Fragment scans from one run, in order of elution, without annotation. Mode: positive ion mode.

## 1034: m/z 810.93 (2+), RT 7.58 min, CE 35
main peaks, > 10 %:
666.12 / 680.10 / 681.07 / 722.62 / 736.62 / 737.59 / 787.87 / 788.61 / 1164.58 / 1165.59
other peaks, ≤ 10 %:
728.02 / 793.20 / 1065.50 / 1221.60

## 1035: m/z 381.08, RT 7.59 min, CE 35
main peaks, > 10 %:
311.30 / 312.04 / 313.08 / 314.11
other peaks, ≤ 10 %:
201.03 / 219.14 / 310.17

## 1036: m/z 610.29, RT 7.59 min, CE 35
main peaks, > 10 %:
195.18 / 365.26 / 368.27 / 396.63 / 397.31 / 398.33 / 436.15 / 448.29 / 449.24 / 577.33 / 578.43
other peaks, ≤ 10 %:
236.23 / 366.34 / 399.44

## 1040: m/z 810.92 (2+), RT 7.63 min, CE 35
main peaks, > 10 %:
665.88 / 666.50 / 680.10 / 680.92 / 722.72 / 736.38 / 737.10 / 738.14 / 787.93 / 788.64 / 793.23 / 1164.54 / 1165.54 / 1221.73

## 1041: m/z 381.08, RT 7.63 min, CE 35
main peaks, > 10 %:
312.01 / 313.00 / 314.06
other peaks, ≤ 10 %:
200.96 / 219.06 / 310.04

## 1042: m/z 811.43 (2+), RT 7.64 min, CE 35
main peaks, > 10 %:
666.21 / 679.84 / 680.62 / 722.62 / 736.67 / 737.57 / 788.12 / 1065.59 / 1164.61
other peaks, ≤ 10 %:
727.96 / 793.23 / 1165.54 / 1221.62 / 1222.66

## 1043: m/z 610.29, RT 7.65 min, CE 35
main peaks, > 10 %:
195.10 / 365.24 / 368.24 / 397.28 / 398.36 / 436.20 / 448.26 / 449.31 / 577.34
other peaks, ≤ 10 %:
236.16 / 366.40 / 396.35 / 450.38 / 578.32

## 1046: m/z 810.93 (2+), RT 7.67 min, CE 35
main peaks, > 10 %:
666.06 / 680.10 / 681.03 / 722.70 / 736.65 / 737.48 / 788.54 / 1164.57 / 1165.56
other peaks, ≤ 10 %:
787.76 / 793.32 / 1065.54 / 1066.54 / 1221.65

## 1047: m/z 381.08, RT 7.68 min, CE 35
main peaks, > 10 %:
311.30 / 312.03 / 313.06
other peaks, ≤ 10 %:
219.09 / 310.05 / 314.10

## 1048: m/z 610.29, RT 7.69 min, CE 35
main peaks, > 10 %:
195.13 / 365.26 / 397.16 / 398.23 / 436.18 / 448.31 / 449.28 / 577.31
other peaks, ≤ 10 %:
224.07 / 236.32 / 368.24 / 395.22 / 578.38 / 592.36

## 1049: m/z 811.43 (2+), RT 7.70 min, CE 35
main peaks, > 10 %:
666.17 / 680.12 / 681.09 / 722.73 / 736.35 / 737.12 / 788.09 / 789.07 / 793.13 / 793.89 / 1065.55 / 1164.55 / 1165.52 / 1221.58

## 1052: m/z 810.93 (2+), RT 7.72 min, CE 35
main peaks, > 10 %:
666.56 / 680.06 / 681.03 / 722.72 / 736.59 / 737.54 / 788.14 / 1164.59 / 1165.66
other peaks, ≤ 10 %:
665.81 / 793.19 / 1065.60 / 1221.58 / 1222.60

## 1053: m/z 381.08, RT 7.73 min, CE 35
main peaks, > 10 %:
311.96 / 313.04 / 314.12
other peaks, ≤ 10 %:
310.06

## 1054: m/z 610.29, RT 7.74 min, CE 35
main peaks, > 10 %:
195.25 / 365.26 / 397.20 / 398.25 / 436.17 / 448.26 / 449.28 / 577.28
other peaks, ≤ 10 %:
236.20 / 366.23 / 368.29 / 369.34 / 395.33 / 578.45

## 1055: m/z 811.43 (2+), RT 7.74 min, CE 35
main peaks, > 10 %:
666.08 / 680.15 / 722.73 / 736.64 / 737.59 / 787.92 / 788.63 / 1164.53 / 1165.53
other peaks, ≤ 10 %:
680.94 / 728.04 / 1065.53 / 1221.62 / 1222.66

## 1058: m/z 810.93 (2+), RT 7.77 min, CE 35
main peaks, > 10 %:
666.14 / 680.13 / 681.13 / 722.61 / 736.63 / 737.66 / 788.11 / 1164.59 / 1165.60
other peaks, ≤ 10 %:
727.94 / 788.92 / 1065.55 / 1066.57 / 1221.67

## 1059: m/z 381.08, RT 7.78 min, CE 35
main peaks, > 10 %:
311.94 / 313.00 / 313.98

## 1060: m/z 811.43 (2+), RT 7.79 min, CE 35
main peaks, > 10 %:
666.04 / 680.09 / 722.57 / 736.64 / 737.48 / 787.99 / 1164.60 / 1165.67
other peaks, ≤ 10 %:
681.08 / 727.75 / 738.10 / 793.30 / 1065.54 / 1221.66

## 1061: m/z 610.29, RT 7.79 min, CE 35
main peaks, > 10 %:
195.14 / 236.21 / 365.27 / 397.34 / 398.31 / 436.25 / 448.22 / 449.31 / 577.30
other peaks, ≤ 10 %:
366.32 / 368.41 / 396.51 / 450.35 / 578.32

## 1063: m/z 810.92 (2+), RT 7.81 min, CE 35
main peaks, > 10 %:
666.03 / 680.10 / 723.07 / 736.66 / 737.64 / 788.11 / 1164.53 / 1165.59
other peaks, ≤ 10 %:
681.04 / 722.40 / 793.64 / 994.49 / 1065.55 / 1221.60

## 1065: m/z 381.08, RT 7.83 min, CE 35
main peaks, > 10 %:
311.97 / 313.04
other peaks, ≤ 10 %:
201.01 / 314.13 / 336.03

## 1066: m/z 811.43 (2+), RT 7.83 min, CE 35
main peaks, > 10 %:
666.10 / 680.12 / 681.28 / 722.67 / 736.36 / 737.09 / 788.11 / 793.19 / 1065.71 / 1164.60 / 1165.66 / 1221.57
other peaks, ≤ 10 %:
738.07 / 1222.65

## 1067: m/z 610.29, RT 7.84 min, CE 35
main peaks, > 10 %:
195.11 / 365.18 / 368.35 / 397.27 / 398.30 / 436.23 / 448.29 / 449.31 / 577.29
other peaks, ≤ 10 %:
224.24 / 236.35 / 366.24 / 450.28 / 578.33

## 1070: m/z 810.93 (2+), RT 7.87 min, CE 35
main peaks, > 10 %:
666.09 / 680.16 / 681.50 / 722.73 / 736.61 / 737.63 / 788.09 / 1065.61 / 1164.57 / 1165.52 / 1221.62
other peaks, ≤ 10 %:
723.59 / 728.09 / 793.00

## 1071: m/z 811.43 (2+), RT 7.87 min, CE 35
main peaks, > 10 %:
680.08 / 681.08 / 722.64 / 736.65 / 737.62 / 788.22 / 793.43 / 1164.58 / 1165.59
other peaks, ≤ 10 %:
665.74 / 666.38 / 1065.44 / 1221.48 / 1222.58

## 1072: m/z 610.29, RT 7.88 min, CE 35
main peaks, > 10 %:
195.16 / 365.23 / 368.28 / 397.18 / 398.34 / 436.25 / 448.28 / 449.23 / 577.34
other peaks, ≤ 10 %:
236.20 / 366.35 / 399.44 / 450.31 / 578.30

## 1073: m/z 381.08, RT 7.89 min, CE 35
main peaks, > 10 %:
311.99 / 313.06
other peaks, ≤ 10 %:
310.34 / 314.01 / 336.09

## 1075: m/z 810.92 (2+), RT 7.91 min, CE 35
main peaks, > 10 %:
666.10 / 679.88 / 680.51 / 722.76 / 736.38 / 737.08 / 787.94 / 788.63 / 793.34 / 1065.51 / 1164.60 / 1165.53 / 1221.69 / 1222.75

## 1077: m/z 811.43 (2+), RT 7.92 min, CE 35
main peaks, > 10 %:
666.15 / 679.84 / 680.55 / 722.70 / 736.34 / 737.16 / 788.13 / 793.27 / 1065.51 / 1164.62 / 1165.57 / 1221.63
other peaks, ≤ 10 %:
727.66 / 1222.72

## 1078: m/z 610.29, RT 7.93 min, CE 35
main peaks, > 10 %:
195.10 / 365.26 / 397.30 / 398.39 / 436.27 / 448.25 / 449.27 / 577.27
other peaks, ≤ 10 %:
236.24 / 366.23 / 368.24 / 369.29 / 396.60 / 578.40

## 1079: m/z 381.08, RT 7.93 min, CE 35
main peaks, > 10 %:
311.94 / 312.99
other peaks, ≤ 10 %:
310.35 / 314.07 / 336.08

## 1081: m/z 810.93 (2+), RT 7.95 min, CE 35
main peaks, > 10 %:
666.10 / 679.83 / 680.54 / 722.37 / 722.99 / 736.37 / 737.08 / 738.01 / 788.13 / 994.55 / 1164.62 / 1165.63 / 1221.56 / 1222.76

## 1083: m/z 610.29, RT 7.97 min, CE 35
main peaks, > 10 %:
195.11 / 236.20 / 368.36 / 396.40 / 397.25 / 398.29 / 436.15 / 448.27 / 449.31 / 577.25
other peaks, ≤ 10 %:
365.30 / 437.30 / 578.36 / 592.37

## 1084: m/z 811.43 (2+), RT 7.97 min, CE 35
main peaks, > 10 %:
666.14 / 679.88 / 680.56 / 722.71 / 736.35 / 737.05 / 737.99 / 788.05 / 793.72 / 1065.60 / 1164.54 / 1165.56 / 1221.57 / 1222.61

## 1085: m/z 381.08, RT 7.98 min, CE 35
main peaks, > 10 %:
311.95 / 312.97
other peaks, ≤ 10 %:
310.12 / 314.09 / 336.11

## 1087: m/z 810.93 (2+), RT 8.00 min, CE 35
main peaks, > 10 %:
666.09 / 680.11 / 681.14 / 722.70 / 736.67 / 737.46 / 788.21 / 1164.61 / 1165.54
other peaks, ≤ 10 %:
793.17 / 1065.57 / 1066.55 / 1221.60 / 1222.71

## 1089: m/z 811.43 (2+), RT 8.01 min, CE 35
main peaks, > 10 %:
666.08 / 680.12 / 681.10 / 722.56 / 736.35 / 737.06 / 738.04 / 788.13 / 793.14 / 1065.51 / 1164.54 / 1165.56 / 1221.55 / 1222.62

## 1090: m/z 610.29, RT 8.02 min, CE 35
main peaks, > 10 %:
195.10 / 365.25 / 397.19 / 398.26 / 436.19 / 448.28 / 449.27 / 577.31 / 578.34
other peaks, ≤ 10 %:
224.23 / 236.17 / 366.27 / 368.27 / 450.29

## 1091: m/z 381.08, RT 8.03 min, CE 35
main peaks, > 10 %:
311.97 / 312.97 / 313.97
other peaks, ≤ 10 %:
336.04

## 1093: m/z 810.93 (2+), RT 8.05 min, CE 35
main peaks, > 10 %:
666.16 / 679.83 / 680.55 / 722.59 / 736.63 / 737.59 / 788.12 / 1164.56 / 1165.52
other peaks, ≤ 10 %:
723.47 / 793.52 / 1065.55 / 1221.59 / 1222.66

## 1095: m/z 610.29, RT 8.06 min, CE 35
main peaks, > 10 %:
195.17 / 365.23 / 368.26 / 397.30 / 398.29 / 436.32 / 448.25 / 449.30 / 577.31
other peaks, ≤ 10 %:
236.22 / 366.21 / 396.61 / 434.24 / 578.27

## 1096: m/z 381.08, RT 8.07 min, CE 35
main peaks, > 10 %:
311.99 / 313.02 / 314.10
other peaks, ≤ 10 %:
336.00

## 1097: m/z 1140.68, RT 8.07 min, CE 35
main peaks, > 10 %:
1081.63 / 1082.68 / 1083.71 / 1121.71 / 1122.74
other peaks, ≤ 10 %:
984.67 / 1010.47 / 1011.44 / 1053.68 / 1054.66 / 1077.85 / 1084.63 / 1112.54 / 1123.64

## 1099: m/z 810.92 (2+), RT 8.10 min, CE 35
main peaks, > 10 %:
666.09 / 680.11 / 681.03 / 722.38 / 723.04 / 736.42 / 737.13 / 788.62 / 793.09 / 1065.53 / 1164.60 / 1165.51 / 1222.60
other peaks, ≤ 10 %:
787.91

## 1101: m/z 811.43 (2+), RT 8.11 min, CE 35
main peaks, > 10 %:
666.65 / 679.85 / 680.46 / 722.57 / 736.65 / 737.57 / 788.20 / 1164.58
other peaks, ≤ 10 %:
665.85 / 681.15 / 793.64 / 1065.52 / 1165.62 / 1221.54

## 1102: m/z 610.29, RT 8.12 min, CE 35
main peaks, > 10 %:
195.15 / 365.18 / 368.22 / 397.25 / 398.28 / 448.30 / 449.26 / 577.34
other peaks, ≤ 10 %:
236.21 / 366.30 / 436.17 / 437.21 / 450.31 / 578.34

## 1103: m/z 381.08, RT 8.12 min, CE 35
main peaks, > 10 %:
312.00 / 313.08 / 314.05
other peaks, ≤ 10 %:
309.98 / 336.08

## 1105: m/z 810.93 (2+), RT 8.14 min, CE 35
main peaks, > 10 %:
666.18 / 679.86 / 680.56 / 722.36 / 723.08 / 736.39 / 737.08 / 788.10 / 793.65 / 1065.48 / 1164.57 / 1165.71 / 1166.69 / 1222.61

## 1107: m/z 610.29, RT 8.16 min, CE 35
main peaks, > 10 %:
195.12 / 365.19 / 368.27 / 397.22 / 398.34 / 436.14 / 448.24 / 449.22 / 577.34
other peaks, ≤ 10 %:
236.26 / 366.25 / 450.30 / 578.38 / 592.30

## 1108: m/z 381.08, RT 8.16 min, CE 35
main peaks, > 10 %:
311.97 / 313.05
other peaks, ≤ 10 %:
314.11

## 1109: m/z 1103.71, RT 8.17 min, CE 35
main peaks, > 10 %:
485.41 / 486.41 / 647.32 / 648.45 / 665.29 / 666.33 / 892.38 / 1043.43 / 1044.51 / 1045.45 / 1083.66 / 1084.67
other peaks, ≤ 10 %:
607.38 / 891.36

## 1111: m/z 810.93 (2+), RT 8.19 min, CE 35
main peaks, > 10 %:
666.10 / 679.89 / 680.57 / 722.62 / 736.61 / 737.55 / 788.14 / 1164.62 / 1165.64 / 1221.54
other peaks, ≤ 10 %:
723.54 / 727.66 / 793.21 / 1065.46

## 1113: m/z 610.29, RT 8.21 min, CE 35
main peaks, > 10 %:
195.15 / 368.32 / 397.20 / 398.33 / 436.29 / 448.27 / 449.24 / 577.40
other peaks, ≤ 10 %:
224.26 / 236.28 / 365.23 / 366.35 / 437.22 / 578.33

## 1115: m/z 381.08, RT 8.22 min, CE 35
main peaks, > 10 %:
312.02 / 313.03 / 314.08

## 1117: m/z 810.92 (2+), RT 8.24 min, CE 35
main peaks, > 10 %:
666.12 / 680.14 / 681.03 / 723.18 / 736.64 / 737.58 / 788.17 / 1164.61
other peaks, ≤ 10 %:
722.40 / 727.69 / 1065.52 / 1066.60 / 1165.61 / 1221.62

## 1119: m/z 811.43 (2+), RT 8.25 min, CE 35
main peaks, > 10 %:
680.10 / 681.09 / 722.66 / 736.63 / 737.50 / 788.07 / 1065.56 / 1164.55 / 1165.61
other peaks, ≤ 10 %:
665.95 / 666.80 / 727.97 / 793.70 / 1221.67

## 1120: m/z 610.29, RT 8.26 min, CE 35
main peaks, > 10 %:
195.09 / 365.20 / 397.29 / 398.29 / 436.19 / 448.29 / 449.29 / 577.37
other peaks, ≤ 10 %:
236.16 / 366.19 / 368.28 / 396.59 / 450.30 / 578.41

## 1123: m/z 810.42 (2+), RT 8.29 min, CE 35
main peaks, > 10 %:
666.17 / 680.11 / 681.06 / 722.67 / 736.66 / 737.58 / 787.95 / 1164.62 / 1165.62 / 1221.56
other peaks, ≤ 10 %:
667.14 / 788.58 / 1065.55 / 1222.62

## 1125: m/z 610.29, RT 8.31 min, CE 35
main peaks, > 10 %:
195.17 / 365.25 / 368.25 / 397.32 / 398.33 / 436.28 / 448.26 / 449.32 / 577.33
other peaks, ≤ 10 %:
236.22 / 366.38 / 396.51 / 399.34 / 578.33

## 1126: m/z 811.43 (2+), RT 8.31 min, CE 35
main peaks, > 10 %:
665.89 / 680.12 / 722.60 / 736.66 / 737.57 / 788.21 / 1065.44 / 1164.59 / 1165.62
other peaks, ≤ 10 %:
666.55 / 681.11 / 727.74 / 994.56 / 1221.64

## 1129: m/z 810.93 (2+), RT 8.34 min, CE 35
main peaks, > 10 %:
665.92 / 679.90 / 680.63 / 722.63 / 736.65 / 737.70 / 788.18 / 1164.58 / 1165.64
other peaks, ≤ 10 %:
666.63 / 723.58 / 793.18 / 1065.47 / 1221.60

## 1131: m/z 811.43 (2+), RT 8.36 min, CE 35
main peaks, > 10 %:
665.81 / 666.66 / 680.08 / 681.09 / 722.61 / 736.46 / 737.12 / 738.17 / 788.18 / 793.57 / 1065.50 / 1164.59 / 1165.69 / 1221.55

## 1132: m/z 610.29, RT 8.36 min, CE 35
main peaks, > 10 %:
195.05 / 365.28 / 368.36 / 397.28 / 398.28 / 436.23 / 448.32 / 449.27 / 577.37
other peaks, ≤ 10 %:
236.16 / 366.34 / 396.62 / 450.36 / 578.36

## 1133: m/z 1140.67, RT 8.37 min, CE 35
main peaks, > 10 %:
1081.71 / 1082.67 / 1083.68 / 1121.64 / 1122.68
other peaks, ≤ 10 %:
756.68 / 914.58 / 915.71 / 1010.47 / 1053.54 / 1084.69 / 1111.62 / 1123.65 / 1124.73

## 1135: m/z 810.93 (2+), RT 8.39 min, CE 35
main peaks, > 10 %:
666.18 / 680.05 / 680.94 / 722.71 / 736.66 / 737.64 / 788.11 / 793.53 / 1164.60 / 1165.52
other peaks, ≤ 10 %:
727.78 / 1065.49 / 1221.74 / 1222.66

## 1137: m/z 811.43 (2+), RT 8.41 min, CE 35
main peaks, > 10 %:
665.85 / 666.56 / 679.87 / 680.56 / 722.42 / 723.07 / 736.37 / 737.13 / 788.16 / 793.34 / 1065.50 / 1164.52 / 1165.58 / 1221.62

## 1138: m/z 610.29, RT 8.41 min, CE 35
main peaks, > 10 %:
195.08 / 365.29 / 368.20 / 396.65 / 397.30 / 398.29 / 436.17 / 448.24 / 449.25 / 577.31
other peaks, ≤ 10 %:
236.24 / 366.35 / 399.38 / 578.34

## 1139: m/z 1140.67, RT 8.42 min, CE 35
main peaks, > 10 %:
1081.63 / 1082.65 / 1083.67 / 1121.65 / 1122.70
other peaks, ≤ 10 %:
1010.67 / 1053.52 / 1054.51 / 1078.73 / 1084.73 / 1111.62 / 1112.60 / 1123.67 / 1124.63

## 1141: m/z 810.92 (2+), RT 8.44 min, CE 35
main peaks, > 10 %:
666.06 / 680.10 / 681.02 / 722.63 / 736.64 / 737.57 / 788.09 / 1164.60 / 1165.59
other peaks, ≤ 10 %:
793.65 / 1065.44 / 1066.51 / 1221.62 / 1222.62

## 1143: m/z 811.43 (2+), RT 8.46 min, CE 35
main peaks, > 10 %:
665.87 / 666.57 / 680.09 / 681.09 / 722.68 / 728.00 / 736.48 / 737.10 / 788.23 / 793.21 / 1065.50 / 1164.67 / 1165.71 / 1221.62

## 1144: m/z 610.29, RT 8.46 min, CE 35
main peaks, > 10 %:
195.15 / 365.20 / 368.29 / 397.31 / 398.29 / 436.20 / 448.28 / 449.32 / 577.25
other peaks, ≤ 10 %:
236.16 / 366.23 / 396.34 / 399.37 / 578.27

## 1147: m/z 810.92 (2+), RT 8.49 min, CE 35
main peaks, > 10 %:
666.28 / 679.80 / 680.53 / 722.71 / 736.38 / 737.22 / 788.14 / 1065.59 / 1164.58 / 1165.62 / 1221.64
other peaks, ≤ 10 %:
681.54 / 793.64 / 1066.58

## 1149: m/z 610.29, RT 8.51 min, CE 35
main peaks, > 10 %:
195.14 / 365.29 / 397.25 / 398.28 / 448.27 / 449.27 / 577.27
other peaks, ≤ 10 %:
236.32 / 366.26 / 368.25 / 436.28 / 437.23 / 450.32 / 578.35

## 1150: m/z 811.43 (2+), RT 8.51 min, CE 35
main peaks, > 10 %:
665.98 / 680.07 / 736.62 / 737.51 / 788.16 / 1164.59 / 1165.58
other peaks, ≤ 10 %:
681.06 / 722.42 / 723.15 / 788.79 / 793.43 / 1065.55 / 1221.64

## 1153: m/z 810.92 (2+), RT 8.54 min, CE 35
main peaks, > 10 %:
665.83 / 680.12 / 722.71 / 736.61 / 737.56 / 788.11 / 1164.61 / 1221.55
other peaks, ≤ 10 %:
666.47 / 681.07 / 793.58 / 1065.57 / 1165.63 / 1222.59

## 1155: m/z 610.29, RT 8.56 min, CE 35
main peaks, > 10 %:
195.13 / 365.18 / 397.20 / 398.24 / 436.26 / 448.27 / 449.32 / 577.34
other peaks, ≤ 10 %:
224.29 / 236.20 / 366.28 / 368.31 / 395.32 / 578.41

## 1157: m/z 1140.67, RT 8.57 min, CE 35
main peaks, > 10 %:
1081.63 / 1082.72 / 1083.65 / 1121.71 / 1122.76
other peaks, ≤ 10 %:
879.54 / 938.49 / 1010.57 / 1053.81 / 1084.63 / 1111.47 / 1112.62 / 1123.84 / 1124.57

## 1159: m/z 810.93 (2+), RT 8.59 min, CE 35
main peaks, > 10 %:
666.14 / 680.10 / 681.02 / 722.65 / 736.65 / 737.63 / 787.91 / 788.66 / 1164.58 / 1165.55
other peaks, ≤ 10 %:
727.66 / 793.20 / 1065.58 / 1221.66

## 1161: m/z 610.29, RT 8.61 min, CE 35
main peaks, > 10 %:
195.19 / 365.24 / 368.29 / 397.28 / 398.30 / 436.20 / 448.24 / 449.30 / 577.31
other peaks, ≤ 10 %:
174.18 / 236.24 / 366.21 / 434.24 / 578.35

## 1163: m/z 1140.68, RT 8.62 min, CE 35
main peaks, > 10 %:
1081.64 / 1082.69 / 1083.68 / 1121.66 / 1122.73
other peaks, ≤ 10 %:
879.60 / 1010.50 / 1011.56 / 1012.58 / 1053.71 / 1054.48 / 1055.89 / 1084.71 / 1123.80

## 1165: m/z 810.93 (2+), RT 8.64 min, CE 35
main peaks, > 10 %:
665.95 / 666.64 / 679.84 / 680.58 / 722.64 / 736.68 / 737.66 / 788.16 / 793.32 / 1164.46 / 1165.68 / 1221.67
other peaks, ≤ 10 %:
1065.58 / 1222.62

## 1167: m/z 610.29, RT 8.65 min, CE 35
main peaks, > 10 %:
195.10 / 365.23 / 368.28 / 397.27 / 398.32 / 436.16 / 448.27 / 449.28 / 577.32
other peaks, ≤ 10 %:
236.31 / 366.29 / 396.52 / 450.38 / 578.32

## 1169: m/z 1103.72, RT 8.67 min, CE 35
main peaks, > 10 %:
485.43 / 486.42 / 647.38 / 665.30 / 666.36 / 892.45 / 1043.42 / 1044.54 / 1083.61 / 1084.61
other peaks, ≤ 10 %:
504.35 / 648.34 / 667.40 / 893.55

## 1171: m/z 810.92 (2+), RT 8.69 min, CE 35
main peaks, > 10 %:
666.25 / 679.87 / 680.54 / 722.64 / 736.65 / 737.54 / 788.12 / 1164.60 / 1221.58
other peaks, ≤ 10 %:
793.69 / 1065.51 / 1066.47 / 1165.64 / 1222.61

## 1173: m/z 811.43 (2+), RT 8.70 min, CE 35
main peaks, > 10 %:
666.16 / 680.10 / 681.08 / 722.65 / 736.65 / 737.57 / 1164.58 / 1165.54
other peaks, ≤ 10 %:
787.93 / 788.58 / 793.76 / 1065.44 / 1066.61 / 1221.60

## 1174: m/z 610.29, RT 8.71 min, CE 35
main peaks, > 10 %:
195.17 / 397.20 / 398.29 / 436.20 / 448.29 / 449.27 / 577.33
other peaks, ≤ 10 %:
236.23 / 365.26 / 366.34 / 368.34 / 450.25 / 578.37 / 592.34

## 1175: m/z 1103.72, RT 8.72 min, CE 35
main peaks, > 10 %:
486.36 / 647.38 / 665.33 / 666.34 / 667.40 / 892.37 / 1043.47 / 1044.52 / 1083.64
other peaks, ≤ 10 %:
485.41 / 607.36 / 648.45 / 893.33 / 1084.77

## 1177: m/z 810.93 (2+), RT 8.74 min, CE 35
main peaks, > 10 %:
666.06 / 680.11 / 681.09 / 722.71 / 736.64 / 737.68 / 788.17 / 1065.59 / 1164.55 / 1165.59
other peaks, ≤ 10 %:
727.69 / 793.76 / 1166.60 / 1221.59

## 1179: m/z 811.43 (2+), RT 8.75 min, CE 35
main peaks, > 10 %:
666.11 / 679.93 / 680.56 / 722.62 / 736.68 / 737.67 / 787.91 / 793.42 / 1164.60 / 1165.65
other peaks, ≤ 10 %:
788.63 / 1065.49 / 1066.50 / 1221.60

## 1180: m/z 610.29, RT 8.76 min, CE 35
main peaks, > 10 %:
195.08 / 365.19 / 397.21 / 398.27 / 436.17 / 448.30 / 449.28 / 577.34
other peaks, ≤ 10 %:
236.26 / 366.39 / 368.35 / 399.38 / 450.27 / 578.32

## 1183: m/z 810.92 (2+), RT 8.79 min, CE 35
main peaks, > 10 %:
680.16 / 722.64 / 736.68 / 737.63 / 787.93 / 1164.58 / 1165.57
other peaks, ≤ 10 %:
665.83 / 666.54 / 681.13 / 788.60 / 793.15 / 1065.55 / 1221.62

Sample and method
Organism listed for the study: Glycine max
Instrument: LTQ-FT (Thermo Fisher Scientific)
This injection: organism: Glycine max; cultivar: Kamogawashichiri; tissue: green seed
Dataset: Comparison of seed metabolites among soybean varieties
Accession: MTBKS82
